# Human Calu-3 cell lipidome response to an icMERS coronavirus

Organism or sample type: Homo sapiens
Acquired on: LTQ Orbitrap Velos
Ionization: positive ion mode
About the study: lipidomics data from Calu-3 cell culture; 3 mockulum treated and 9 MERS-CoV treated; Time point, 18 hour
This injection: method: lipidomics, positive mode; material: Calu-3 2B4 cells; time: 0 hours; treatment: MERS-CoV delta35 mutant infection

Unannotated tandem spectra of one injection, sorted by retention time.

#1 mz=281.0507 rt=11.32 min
95.1185 31
109.1003 23
123.1186 64
175.1621 34
179.2034 28
180.1298 21
185.2318 25
193.0821 78
197.1115 35
205.2203 32
207.0944 24
221.2228 81
223.1537 56
245.2103 198
247.0996 28
249.2693 31
253.1735 34
263.1950 999
264.1547 125

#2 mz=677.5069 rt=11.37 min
140.0364 35
360.3199 20
362.3217 47
426.2730 51
445.3634 27
464.3357 22
473.1011 63
474.4270 205
516.4708 25
531.4740 30
538.3890 999
539.4792 79
556.5450 71
564.4292 41
565.3719 535
566.4879 35
572.4821 121
573.5283 50
587.3763 21
601.5230 37
630.5641 124
643.5256 156
645.5550 158
655.4763 20
659.0421 44
660.6198 21

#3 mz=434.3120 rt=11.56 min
149.1693 98
173.0627 92
206.9247 71
217.1736 140
252.2335 71
276.1772 85
284.2950 71
290.1795 105
303.1378 104
316.0847 93
321.0519 508
322.0413 129
322.9135 999
323.8746 195
324.8602 88
335.1607 108
346.3248 131
347.3271 285
348.9209 104
350.0567 79
358.0049 131
369.2126 114
373.6776 206
375.0650 93
376.3303 596
377.2816 165
381.1483 157
388.3344 131
390.8214 190
392.1956 96
398.2910 244
416.2125 364
417.2580 553
418.2273 79
425.8094 176
426.8118 89

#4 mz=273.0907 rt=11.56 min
116.9689 14
135.0803 17
149.0596 29
175.1137 14
217.1223 20
255.1740 36
273.0906 999

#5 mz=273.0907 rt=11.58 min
107.0967 119
122.9868 46
127.0954 60
131.0988 68
135.0728 60
149.1110 219
151.1499 229
159.0906 49
163.1754 252
169.1255 43
175.1664 183
177.1768 67
187.1195 51
197.1034 65
199.0910 25
201.1772 66
213.1051 49
215.1787 391
217.2242 641
219.2667 35
227.1706 138
229.2435 74
230.0164 46
231.1591 164
246.8946 26
255.2345 999
256.2669 64
264.2894 59

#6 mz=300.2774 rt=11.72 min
140.1432 469
141.1474 41
144.8518 24
144.8660 22
185.1787 26
195.2489 23
263.7323 218
264.2332 63
269.7475 25
300.2757 999

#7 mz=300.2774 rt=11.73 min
102.0923 20
109.0110 30
140.0962 932
141.0757 22
149.0015 28
156.1198 31
177.0782 38
178.0922 37
181.1929 26
198.1298 50
198.9932 70
225.0782 26
227.2184 31
237.2733 29
238.7336 56
245.2513 49
254.1893 88
255.1333 143
257.0371 63
258.0657 30
259.1844 35
260.0544 28
263.9279 999
265.1105 100
272.1890 63
282.2046 490
283.1819 247
284.0204 24
292.2899 58

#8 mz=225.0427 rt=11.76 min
71.0187 22
97.0089 57
104.9896 311
111.1270 73
123.0594 143
132.9645 24
135.1427 25
137.0589 104
140.9098 30
145.9608 28
147.0124 23
149.0353 24
154.8489 49
161.0617 48
164.1912 43
165.1005 24
167.0728 175
169.0189 138
179.1040 345
183.1550 150
189.0626 117
207.1790 999
208.0421 36
209.0542 361
209.9371 41
211.0541 75

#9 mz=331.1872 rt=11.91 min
109.0756 79
116.9988 89
123.1239 63
130.0430 143
131.1367 47
135.0528 62
148.0306 73
148.9664 318
163.1383 103
178.0419 102
191.1502 111
203.0878 94
204.9861 86
221.1801 49
226.2629 56
243.1712 72
246.8328 117
252.9475 545
255.0701 296
261.3213 180
270.2285 159
271.1845 787
272.1169 57
273.0287 53
275.2816 148
279.8665 60
285.2646 59
287.0710 49
289.1635 80
295.1371 119
297.1894 80
303.2720 121
313.2520 999
314.1203 205
315.1511 52
323.2700 60

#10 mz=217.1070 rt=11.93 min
83.1008 55
89.0237 23
95.0632 366
114.9818 21
123.0757 52
128.9769 34
133.0789 126
135.0863 135
143.0402 133
147.0919 131
149.0544 45
155.0476 512
155.9427 20
157.1098 354
157.9961 70
173.0338 999
175.1333 296
176.1270 95
183.1858 46
185.1271 42
189.1732 69
199.0469 917
200.0923 142

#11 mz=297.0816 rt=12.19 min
112.9119 45
127.0014 62
135.0489 87
139.0006 54
140.0591 46
153.0041 31
163.0822 25
167.1087 38
170.9802 28
193.1247 36
207.1707 29
213.1653 37
219.1240 108
223.0935 30
233.2502 69
239.2185 23
243.2114 32
251.0596 29
252.2186 23
254.9827 27
261.2397 122
265.2667 43
266.2141 29
269.2199 46
279.2112 999
280.3112 101
281.0186 312

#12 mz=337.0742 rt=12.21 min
97.0807 49
111.0254 37
123.0566 69
125.1312 34
128.9597 32
138.0576 23
140.0599 25
153.0337 31
155.1727 38
159.1432 54
164.9958 70
177.0702 39
179.8054 34
193.2026 59
197.0737 31
205.1705 72
207.1534 65
221.2477 104
227.0334 27
235.1682 61
241.2318 26
243.2329 37
251.0761 71
255.2609 46
259.0912 55
263.1183 67
276.3224 45
277.2911 155
279.2354 171
295.1636 67
302.2948 30
303.3391 23
305.2900 109
309.3109 21
319.2563 999
320.3819 56

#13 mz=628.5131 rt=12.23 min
140.1324 45
377.3103 25
474.4856 48
489.5155 293
490.5204 79
516.4191 999
517.4610 244
610.7786 25
611.5036 59

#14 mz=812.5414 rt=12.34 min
207.8952 321
341.3415 24
605.6789 302
627.5703 999
645.7074 26
714.5733 179
725.5802 303
726.6386 26
795.6647 31

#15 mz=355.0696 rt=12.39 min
103.0512 47
148.9981 54
151.0436 55
175.1289 22
176.1886 23
189.2010 29
191.1350 31
199.0550 83
223.1502 41
233.1491 999
234.2100 24
238.1093 23
249.1240 23
255.0529 159
267.0404 490
268.0176 45
268.9901 27
269.9602 42
271.1296 41
277.1594 24
281.2210 80
285.0245 67
295.2719 59
296.2208 47
297.2191 40
298.1922 41
299.1170 170
309.2967 155
312.2456 20
313.2446 72
319.2675 29
325.0845 44
337.3166 501
338.3294 73

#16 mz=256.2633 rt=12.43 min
95.9830 45
101.0571 43
108.9417 68
125.0913 52
135.0202 74
138.0038 46
139.9463 55
153.1515 47
170.1753 233
173.1184 225
183.1710 41
186.1860 45
187.0775 151
196.1318 209
197.1502 194
197.9997 44
201.1355 60
211.1536 57
220.2242 53
221.2680 134
225.1873 45
228.1548 173
229.1154 81
238.1447 999
239.1246 941

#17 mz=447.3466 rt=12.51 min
85.0654 160
99.0951 188
141.0809 484
149.1310 130
195.1540 49
213.2356 39
261.3095 46
269.0125 36
275.2075 74
279.7712 39
283.2872 48
289.1506 999
289.8536 36
305.3714 61
307.0573 201
317.3832 43
328.9265 57
331.2873 51
342.1460 51
344.2361 95
349.2300 51
360.2260 61
365.2152 67
387.2483 264
388.3643 178
389.1966 96
390.2528 42
403.2253 84
415.3592 70
420.8264 91
429.3227 659
430.3530 251
431.1284 538
432.1574 71
438.6847 168
439.4155 38

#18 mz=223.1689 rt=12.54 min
96.0990 20
99.0344 38
105.0994 113
107.0477 43
109.1326 160
110.1069 60
121.1227 86
123.1240 60
133.0833 20
134.9483 47
137.0822 92
139.0836 38
145.1743 49
147.1410 29
148.9205 49
151.1074 90
153.0566 116
163.0759 64
165.0523 251
166.1425 62
167.0550 158
168.0993 22
177.1786 107
178.0163 40
179.0083 45
181.0714 107
182.0651 134
187.1988 80
196.1538 46
199.0764 25
205.1801 999
206.0556 200
207.0692 757
208.0638 144
209.0066 213

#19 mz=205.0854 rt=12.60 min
63.0808 108
95.0160 72
119.0723 33
121.1232 302
131.0365 31
135.1299 715
137.1773 23
145.0735 32
146.1630 90
147.0633 64
148.0142 97
149.1295 999
161.1422 34
163.1243 465
163.9339 186
177.1554 341
187.1600 335
187.9111 114

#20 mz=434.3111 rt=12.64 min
108.9498 77
128.8677 50
152.9586 67
164.9979 64
211.0511 83
212.9271 142
213.8740 61
226.8512 115
255.1893 44
271.2216 44
289.0645 46
294.1824 76
297.1113 134
304.3577 47
309.1668 44
316.1198 131
320.9066 392
321.9104 279
322.9695 999
323.8410 99
324.9512 286
328.8899 53
331.2943 90
361.2014 46
373.4326 87
376.3281 483
377.2404 186
378.3526 65
388.3291 55
389.8450 106
390.8907 231
398.3795 60
407.8751 44
409.4748 48
416.1967 474
417.2298 743

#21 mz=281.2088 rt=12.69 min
71.0706 27
83.1121 40
95.0933 24
97.0465 77
109.0996 24
121.1462 38
123.0977 156
128.0660 21
135.1687 40
137.1141 24
138.1091 28
143.0003 28
149.1880 67
156.1126 27
165.1747 38
169.1465 58
170.1525 65
171.8261 27
179.1852 31
181.2114 24
187.1581 26
193.1723 179
197.2047 22
207.1641 38
221.2105 135
223.1698 73
235.2065 152
237.2193 55
239.1665 41
245.2601 323
246.3083 50
247.2234 209
263.2197 999
264.2549 213
265.2584 473

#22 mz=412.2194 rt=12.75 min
122.8489 20
128.9541 43
183.1511 21
188.0640 23
235.1730 21
257.0893 35
258.7163 22
313.1518 259
355.1498 999
356.1573 869
357.1605 28
369.2117 42
412.2196 690

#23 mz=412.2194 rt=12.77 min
301.2888 37
313.2455 75
327.1394 31
328.0164 36
352.3618 36
355.2536 303
356.1578 999
357.2620 92
367.3539 226
368.1680 31
369.2390 138
370.2192 24
382.7501 31
394.1736 87
395.3494 153
403.6930 21

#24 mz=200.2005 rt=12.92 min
57.0711 34
83.0208 20
102.1355 25
113.1012 8
116.0283 58
127.1004 15
139.1376 26
141.1832 18
154.0861 54
158.0205 68
160.1449 30
165.1403 96
171.1979 17
171.9719 9
178.0448 11
182.1311 208
183.0838 209
183.8603 18
200.1970 999

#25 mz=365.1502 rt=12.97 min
123.0561 42
124.0509 25
129.0022 28
175.1407 43
191.1882 27
193.1471 44
201.0400 50
205.0671 100
211.1428 25
225.1058 36
236.1629 40
237.1707 34
239.2117 36
243.2049 168
251.3091 83
263.3141 25
265.1901 24
267.1279 32
277.3471 115
287.3524 26
302.0974 39
305.0281 31
307.2861 364
309.2868 39
311.3635 38
319.3155 127
321.2210 141
322.1294 42
323.2915 103
324.3074 82
327.2357 62
330.3818 74
337.0891 108
347.3075 999
348.3016 217
349.2587 53

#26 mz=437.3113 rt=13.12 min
392.2674 999
392.9471 32
419.4753 218
420.4040 120

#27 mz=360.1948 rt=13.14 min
79.9669 23
111.8927 32
123.0351 46
139.0971 86
168.9205 58
190.1481 52
195.8351 81
206.2204 36
239.1618 105
242.2698 70
267.1328 173
272.2325 24
275.0787 390
278.9066 134
287.2282 227
289.0165 100
291.2869 39
297.2864 309
299.1982 116
299.9757 135
300.9538 341
302.3635 75
303.1020 64
305.1977 144
313.1215 47
314.3561 107
315.3262 367
317.1865 237
324.2713 44
325.2634 416
332.0298 68
333.2511 236
333.9587 106
342.3441 999
343.1241 444
351.9304 59

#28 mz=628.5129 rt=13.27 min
140.1687 69
184.0874 24
308.2743 30
341.3438 65
342.3610 25
372.1376 33
376.4056 24
391.4131 21
429.3296 21
474.5510 51
489.4104 323
490.3232 83
515.5869 124
516.4196 999
517.4811 144
519.2485 22
523.2111 28
526.4213 57
527.4397 103
543.2221 22
544.3361 47
545.6609 33
555.6146 30
557.6110 32
558.5455 29
565.3906 28
568.1711 60
569.1795 41
571.2496 29
583.7363 33
584.5173 33
593.5186 36
607.3465 29
611.3697 417

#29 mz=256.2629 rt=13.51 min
88.0116 6
97.0606 17
102.0930 11
112.1181 7
121.9534 6
139.0762 8
165.0892 17
175.1702 15
183.1974 6
188.2022 6
192.1857 15
196.1942 30
197.0193 9
198.1152 41
198.9918 6
201.1901 5
212.8395 15
213.9955 19
215.1075 40
220.2790 26
221.2637 25
228.2503 23
238.2421 156
239.2053 170
247.8464 12
256.2592 999

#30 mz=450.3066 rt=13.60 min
142.9474 38
170.0159 42
184.1938 35
255.2586 45
266.1617 38
271.1862 50
281.1632 84
325.2447 39
338.2401 50
348.2273 53
359.3372 80
365.2497 228
367.8181 34
369.0540 111
370.2589 68
377.4473 107
387.4523 132
388.3228 128
389.1743 124
390.0916 76
392.3465 999
394.1948 41
400.0750 59
404.2960 53
405.8302 34
406.8241 40
408.1381 59
413.3453 33
415.2457 96
419.3263 70
424.8690 87
432.4275 459
433.3419 100
434.1790 110
441.4140 97
442.4368 102

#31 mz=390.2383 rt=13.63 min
223.1078 41
306.2203 999
307.1727 184
362.2928 53

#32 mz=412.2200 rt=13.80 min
257.0894 39
313.1519 205
328.1626 26
355.1497 999
356.1575 787
369.2141 48
412.2197 757

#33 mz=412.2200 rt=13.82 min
313.1025 65
355.1567 325
356.1298 999
357.2017 117
369.1978 139
370.1985 25

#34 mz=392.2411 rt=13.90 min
207.1119 58
224.1400 24
289.1786 27
290.1815 88
306.1805 77
307.1840 250
308.1961 999
374.2430 387

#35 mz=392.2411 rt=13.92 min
289.2766 24
290.1650 119
306.3044 40
307.2025 91
308.2859 383
309.1773 43
364.3208 23
374.2643 999

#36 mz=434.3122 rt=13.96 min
99.0330 134
123.0041 73
164.8625 115
197.1147 90
208.9030 107
210.9467 125
234.9933 66
252.0891 69
289.1093 190
290.2542 76
295.1229 82
302.9747 71
305.2099 79
308.3687 99
317.3380 150
321.0077 757
322.0799 415
322.9499 955
324.1295 131
325.0659 408
329.3680 156
349.1010 300
350.0178 126
374.1804 324
375.0894 226
376.3939 185
379.2602 111
389.3844 73
390.3738 86
391.4455 141
400.3651 77
416.2693 999
417.3936 833
423.7676 221
424.8448 96
426.1562 285

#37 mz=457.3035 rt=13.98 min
147.0025 45
209.0880 47
239.1517 22
244.8441 23
253.1650 40
267.1267 31
268.1886 20
275.1627 21
278.2618 25
315.2961 38
318.1572 34
326.1193 24
335.2190 60
369.0487 42
372.0461 58
373.0220 38
375.0391 35
376.3654 80
385.0258 41
398.0551 48
399.3356 999
401.2678 105
407.1660 21
409.3503 37
412.1236 63
412.9292 31
414.2881 23
439.3017 341
440.3948 72
441.4996 25
448.5432 92
449.3117 21
457.3016 728

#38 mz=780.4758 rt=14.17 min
195.0916 77
249.1688 88
265.1815 130
369.3744 186
390.3629 742
401.2753 285
415.3705 87
419.1732 107
493.1868 111
495.5314 138
506.1487 108
582.2060 146
611.1429 121
621.2802 98
625.6377 194
645.1810 87
661.6285 86
664.1180 175
677.9970 81
679.7388 115
683.6522 400
695.1552 114
696.3212 166
697.4055 395
707.5341 254
721.5719 138
722.6245 84
735.6422 123
737.1111 363
741.1523 121
749.2120 222
749.9516 209
751.7199 132
763.7000 999
764.6650 292
769.2139 76

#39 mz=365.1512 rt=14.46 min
93.9381 35
109.1015 42
122.1306 33
128.9535 53
135.8904 33
147.8382 36
149.0593 81
161.9262 33
183.8396 32
187.8240 42
224.2821 34
264.7249 42
300.8226 34
313.1279 38
338.0318 41
347.2888 38
365.1508 999

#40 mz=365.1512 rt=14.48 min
96.9805 51
105.1175 44
123.0132 125
161.0974 73
165.0829 111
195.1611 86
197.0707 43
205.0725 46
207.2003 49
209.1490 42
221.1376 54
231.2476 108
233.1935 45
239.1951 70
243.2289 68
243.9977 81
245.0935 106
249.1440 160
253.2119 61
255.2170 66
262.3086 47
263.2647 119
273.3199 71
277.1996 87
281.1726 47
283.2158 46
295.1724 78
305.3443 59
307.3011 547
319.2019 106
321.2412 111
329.4057 110
333.3230 55
337.3253 122
347.2958 999
348.1809 137
